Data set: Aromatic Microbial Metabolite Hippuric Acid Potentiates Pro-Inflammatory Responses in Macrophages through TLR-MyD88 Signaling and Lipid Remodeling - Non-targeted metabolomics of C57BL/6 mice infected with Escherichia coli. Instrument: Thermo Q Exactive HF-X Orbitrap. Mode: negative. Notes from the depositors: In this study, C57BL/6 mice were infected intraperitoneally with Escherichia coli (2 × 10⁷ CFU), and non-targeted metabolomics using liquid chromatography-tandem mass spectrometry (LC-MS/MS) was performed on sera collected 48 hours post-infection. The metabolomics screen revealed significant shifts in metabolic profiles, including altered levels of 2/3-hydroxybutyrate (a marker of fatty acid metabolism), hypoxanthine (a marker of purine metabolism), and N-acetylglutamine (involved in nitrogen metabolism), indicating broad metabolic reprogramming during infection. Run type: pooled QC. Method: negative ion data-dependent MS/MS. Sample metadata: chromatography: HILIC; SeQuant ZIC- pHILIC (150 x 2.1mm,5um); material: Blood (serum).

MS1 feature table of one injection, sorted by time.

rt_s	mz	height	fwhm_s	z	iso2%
1439	143.1077	2.1e6	24	-	-
1439	171.1391	1.4e6	24	-	-
1439	85.9996	5.1e5	7	-	-
1440	76.9701	4.5e5	11	-	-
1441	84.0091	1.6e6	12	-	-
1441	87.0452	1.4e6	14	-	-
1444	101.0608	1.4e6	11	-	-
1444	178.9033	1.0e6	17	-	-
1445	93.0346	5.2e6	12	-	-
1445	138.0197	2.4e6	12	-	-
1445	73.0295	7.9e5	34	1	-
1446	75.0088	1.7e6	8	-	-
1447	112.9857	2.9e6	7	-	-
1447	101.0608	1.4e6	5	-	-
1448	93.0346	4.9e6	5	-	-
1448	121.0295	1.6e6	9	-	-
1449	114.9340	4.7e5	19	-	-
1449	93.0346	4.9e6	5	-	-
1449	146.9660	1.6e6	8	-	-
1449	73.0295	7.8e5	5	-	-
1449	85.9996	5.2e5	6	-	-
1450	166.0543	3.8e6	7	-	-
1451	93.0346	5.0e6	5	-	-
1451	91.0221	1.8e6	5	-	-
1452	112.9856	2.9e6	22	-	-
1452	157.1234	1.8e6	21	-	-
1452	76.9700	4.8e5	9	-	-
1453	73.0295	8.1e5	4	-	-
1453	169.0983	4.6e5	7	-	-
1457	166.0543	3.8e6	6	-	-
1457	219.1756	2.7e6	24	-	-
1457	138.0196	2.5e6	20	-	-
1457	121.0294	1.5e6	8	-	-
1457	178.9033	9.9e5	15	1	-
1458	143.1077	2.0e6	21	-	-
1458	115.0764	1.6e6	14	-	-
1458	73.0295	8.0e5	8	-	-
1459	112.9856	2.8e6	18	-	-
1459	117.9286	1.1e6	13	-	-
1459	85.9996	5.3e5	15	-	-
1459	146.9659	1.6e6	6	-	-
1459	169.0983	5.1e5	10	-	-
1460	75.0087	1.8e6	11	-	-
1460	163.1129	8.4e5	20	-	-
1460	213.0155	3.9e5	47	-	-
1461	154.0874	4.4e5	55	-	-
1465	166.0543	4.1e6	5	-	-
1465	75.0088	1.8e6	6	-	-
1465	118.9182	1.1e6	14	-	-
1465	117.9287	1.0e6	6	-	-
1465	89.0244	8.9e5	31	-	-
1465	85.0295	6.2e5	23	-	-
1466	93.0346	5.2e6	14	-	-
1466	115.0764	1.6e6	6	-	-
1466	73.0295	7.6e5	7	1	-
1468	91.0221	2.0e6	17	-	-
1468	121.0295	1.5e6	7	-	-
1468	101.0608	1.4e6	33	-	-
1468	76.9701	5.2e5	12	-	-
1470	93.0346	4.8e6	5	-	-
1470	85.0295	6.2e5	5	-	-
1471	73.0295	8.5e5	5	-	-
1471	213.0155	3.7e5	10	-	-
1472	138.0197	2.5e6	5	-	-
1472	117.9287	1.1e6	6	-	-
1472	178.9033	9.8e5	20	1	-
1472	100.9856	5.9e5	27	-	-
1473	91.0221	1.9e6	7	-	-
1473	75.0088	1.8e6	11	-	-
1473	115.0765	1.7e6	14	-	-
1473	121.0295	1.6e6	5	-	-
1477	73.0295	8.0e5	19	-	-
1477	85.0295	6.3e5	6	-	-
1477	76.9701	5.0e5	24	-	-
1479	138.0197	2.5e6	5	-	-
1479	121.0295	1.6e6	8	-	-
1479	117.9287	1.0e6	9	-	-
1480	166.0544	4.2e6	13	-	-
1480	219.1756	2.6e6	14	-	-
1480	87.0452	1.4e6	16	-	-
1480	169.0983	5.3e5	9	-	-
1481	163.1129	8.2e5	16	-	-
1484	101.0608	1.4e6	26	-	-
1484	85.9996	5.5e5	22	-	-
1484	95.9802	4.3e5	313	-	-
1485	146.9660	1.5e6	4	-	-
1485	117.9287	9.6e5	6	-	-
1487	166.0544	4.3e6	5	-	-
1487	121.0295	1.6e6	6	-	-
1487	118.9182	1.0e6	16	-	-
1487	96.9697	6.0e5	45	-	-
1487	138.0197	2.5e6	12	-	-
1487	75.0088	1.8e6	15	-	-
1488	219.1756	2.8e6	6	-	-
1488	112.9857	2.8e6	4	-	-
1488	169.0983	5.5e5	20	-	-
1489	146.9659	1.6e6	8	-	-
1491	85.0295	6.6e5	24	-	-
1491	213.0155	3.6e5	21	-	-
1492	112.9856	2.9e6	24	-	-
